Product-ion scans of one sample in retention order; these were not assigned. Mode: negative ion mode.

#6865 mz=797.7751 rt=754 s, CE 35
130.9427:92 130.9560:100 134.1217:96 172.9581:110 174.1603:125 253.2153:178 314.3708:133 315.8959:119 556.9873:134 619.4065:219 797.7734:999

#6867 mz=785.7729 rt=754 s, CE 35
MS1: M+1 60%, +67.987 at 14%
105.9235:43 162.1184:60 168.1364:72 185.8687:58 192.7833:67 255.2314:195 269.2474:226 281.2466:93 283.2609:73 330.7159:85 418.1163:79 467.3188:81 680.0131:74 722.3345:95 785.7716:999

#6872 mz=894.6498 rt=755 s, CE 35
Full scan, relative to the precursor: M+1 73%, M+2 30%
93.9411:150 103.0266:167 147.2964:454 147.3049:416 147.3144:939 147.3240:403 147.3325:356 147.3413:245 172.2506:278 173.4021:999 173.4116:658 259.6946:260 261.3799:236 330.5059:231 331.5157:240 342.6471:260 354.6227:320 364.6380:251 849.5753:938

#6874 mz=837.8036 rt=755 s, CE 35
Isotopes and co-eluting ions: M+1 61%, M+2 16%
102.8985:45 106.9809:41 127.9180:41 167.2179:52 169.2131:57 239.0235:64 255.2312:70 255.7389:60 269.2472:71 280.0469:65 281.2469:296 295.2627:135 492.9873:71 609.6489:78 699.5591:196 700.5616:195 701.5602:868 714.0011:82 735.7925:78 762.0398:66 791.6113:575 837.8034:999

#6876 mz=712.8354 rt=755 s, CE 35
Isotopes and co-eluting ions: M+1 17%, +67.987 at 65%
106.0435:164 141.9546:154 174.9563:628 193.1651:203 194.7937:179 195.0705:178 228.1321:189 304.9148:999 372.9015:232 440.8873:236 544.4813:187

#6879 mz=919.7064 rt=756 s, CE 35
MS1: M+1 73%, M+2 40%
262.1508:10 610.5090:22 628.5174:17 741.6039:215 742.6064:999 745.2584:11 874.7025:375

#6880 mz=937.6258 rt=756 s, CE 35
116.0059:47 162.9154:59 164.8262:59 338.3867:68 421.7788:63 541.6812:76 550.2399:71 598.7748:69 779.1729:69 892.6232:999 903.9412:80

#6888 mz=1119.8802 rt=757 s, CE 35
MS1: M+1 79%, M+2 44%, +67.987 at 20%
119.9193:67 164.9015:83 218.8330:92 555.1906:126 597.9661:101 626.8844:102 830.2732:123 941.7798:999 1055.8625:134

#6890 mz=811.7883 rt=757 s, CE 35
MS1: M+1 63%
115.8605:28 126.1451:41 130.0772:31 136.0562:29 137.0233:28 154.9639:35 157.8237:31 163.8617:39 255.2312:127 269.2471:193 272.9273:38 281.2479:62 283.2627:108 315.3384:36 538.3105:42 688.7023:44 781.9643:53 811.7888:999

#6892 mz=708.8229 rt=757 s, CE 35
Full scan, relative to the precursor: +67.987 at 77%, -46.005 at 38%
164.9272:999 174.9566:491 364.2964:539 368.8910:454

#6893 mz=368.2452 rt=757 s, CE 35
141.0678:356 172.1616:353 199.9143:358 224.0757:935 296.0967:999 305.3280:338 324.0914:900

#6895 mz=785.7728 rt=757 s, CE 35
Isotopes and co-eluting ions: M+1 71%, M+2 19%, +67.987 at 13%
96.8601:24 126.9964:28 136.0903:26 157.1935:34 227.2002:48 241.2160:116 246.1136:34 255.2317:230 256.8932:37 269.2470:200 278.8022:42 278.8213:35 281.2475:42 283.2621:129 375.4564:38 400.1387:37 419.0141:47 500.4184:40 502.5642:39 549.5555:37 657.2437:40 785.7722:999

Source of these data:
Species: Homo sapiens
MS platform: Obitrap ID-X Tribrid
Study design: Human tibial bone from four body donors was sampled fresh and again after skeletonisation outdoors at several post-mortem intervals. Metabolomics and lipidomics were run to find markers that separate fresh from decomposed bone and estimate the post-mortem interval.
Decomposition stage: Skeletonised
Time: 872 days post-mortem
Method: HILIC, negative ESI, metabolomics
Clinical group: deceased body donor
Material: tibial bone
Data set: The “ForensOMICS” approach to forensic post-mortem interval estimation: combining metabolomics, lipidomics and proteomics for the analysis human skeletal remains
